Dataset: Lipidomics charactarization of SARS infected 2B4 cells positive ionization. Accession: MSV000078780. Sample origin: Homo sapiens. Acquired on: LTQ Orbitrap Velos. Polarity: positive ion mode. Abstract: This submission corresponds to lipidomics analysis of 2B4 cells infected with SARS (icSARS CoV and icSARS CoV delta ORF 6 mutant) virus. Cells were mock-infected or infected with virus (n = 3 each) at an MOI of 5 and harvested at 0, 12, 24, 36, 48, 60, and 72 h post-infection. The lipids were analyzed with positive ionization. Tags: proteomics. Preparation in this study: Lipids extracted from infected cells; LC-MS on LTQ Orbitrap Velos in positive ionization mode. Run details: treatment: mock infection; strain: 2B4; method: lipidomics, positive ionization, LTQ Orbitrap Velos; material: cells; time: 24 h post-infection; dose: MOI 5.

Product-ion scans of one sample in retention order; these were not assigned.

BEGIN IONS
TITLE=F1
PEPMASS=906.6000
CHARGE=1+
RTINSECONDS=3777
184.0125 999
283.1417 128
561.7984 90
577.2004 71
587.6157 63
605.3791 305
607.6134 136
624.6080 103
631.8972 61
646.6948 371
650.4085 71
655.3718 67
664.6852 71
765.7863 198
770.7572 263
819.6965 194
821.6187 323
824.7275 80
847.7850 435
848.4979 65
888.7504 196
889.6394 204
END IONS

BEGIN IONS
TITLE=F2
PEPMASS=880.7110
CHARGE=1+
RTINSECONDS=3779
183.9983 999
282.9191 32
286.9799 95
577.5430 77
578.7498 47
579.6677 195
581.6116 84
594.6290 88
599.5881 34
605.5925 80
606.6940 42
607.6009 172
621.5201 266
633.6453 50
739.7069 409
793.6145 91
794.5992 43
795.6818 85
821.6810 302
837.6740 388
862.7078 65
863.7502 91
END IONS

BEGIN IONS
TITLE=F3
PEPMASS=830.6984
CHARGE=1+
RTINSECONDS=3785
184.0136 698
668.6988 114
689.6709 999
690.3081 31
771.5403 81
END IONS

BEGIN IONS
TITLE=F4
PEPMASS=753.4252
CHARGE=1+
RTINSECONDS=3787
339.9700 178
361.3153 491
362.3265 248
364.2461 131
365.2729 102
379.3661 999
389.3848 69
390.2762 78
391.3505 40
392.2998 893
393.2866 829
482.5529 56
612.5854 154
629.5419 32
694.5659 50
709.6174 36
710.6068 27
734.8271 58
735.7468 423
736.4545 277
END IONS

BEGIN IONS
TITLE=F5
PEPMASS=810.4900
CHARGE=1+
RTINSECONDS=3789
184.0117 147
339.9858 126
340.9561 29
417.4337 134
418.4553 438
435.4472 279
436.4484 999
537.5979 39
625.5226 27
627.6392 23
630.6506 124
648.7037 47
750.5607 64
751.5416 111
793.3583 276
END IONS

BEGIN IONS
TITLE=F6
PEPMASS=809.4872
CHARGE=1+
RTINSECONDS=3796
184.0352 64
339.9730 121
417.4266 442
435.4324 999
749.5496 63
750.6046 25
791.8224 42
792.4760 159
END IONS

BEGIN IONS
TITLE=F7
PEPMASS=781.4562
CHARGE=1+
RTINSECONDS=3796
184.0072 115
339.9873 117
389.3831 403
390.3099 30
392.2657 80
393.2454 73
407.4100 999
420.3312 49
421.3018 46
509.4890 55
510.4734 50
597.4947 23
627.5763 45
639.5956 27
640.6100 65
656.6351 61
657.6509 36
721.5223 188
722.4896 111
762.7318 43
763.7582 92
764.4661 249
END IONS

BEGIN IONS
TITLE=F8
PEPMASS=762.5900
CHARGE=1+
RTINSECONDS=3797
183.9935 999
184.9828 243
186.0000 75
378.2523 31
577.5327 236
621.6136 62
744.4399 21
END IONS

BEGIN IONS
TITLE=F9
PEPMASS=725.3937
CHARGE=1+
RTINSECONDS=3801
266.2628 20
267.2846 20
325.3217 37
333.3003 133
339.9475 125
351.3255 605
361.2591 239
362.2438 320
364.2505 999
365.2281 839
440.4698 53
584.5060 32
601.6177 72
627.5831 52
666.5123 744
669.4703 28
681.5546 29
682.5850 47
706.8049 72
707.7191 501
708.4405 223
END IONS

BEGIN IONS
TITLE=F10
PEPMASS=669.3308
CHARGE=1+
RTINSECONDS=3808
277.3367 73
283.2934 113
284.2981 33
295.2659 586
311.2446 149
312.3185 29
339.9548 143
544.4902 142
545.6013 113
613.4158 33
633.6909 33
650.6851 999
651.6625 822
652.3340 729
660.4766 35
END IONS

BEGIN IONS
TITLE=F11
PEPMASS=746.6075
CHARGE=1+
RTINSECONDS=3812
184.0360 999
185.0042 21
605.5986 688
703.4744 100
END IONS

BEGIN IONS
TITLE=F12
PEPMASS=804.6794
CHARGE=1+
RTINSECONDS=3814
183.9942 999
184.8901 31
420.3200 39
505.5291 27
519.4760 26
533.4553 69
547.4690 42
549.4675 26
561.4910 26
605.5735 552
619.5683 48
621.5279 57
663.6336 95
745.4901 241
746.5099 64
786.6402 55
787.6526 63
END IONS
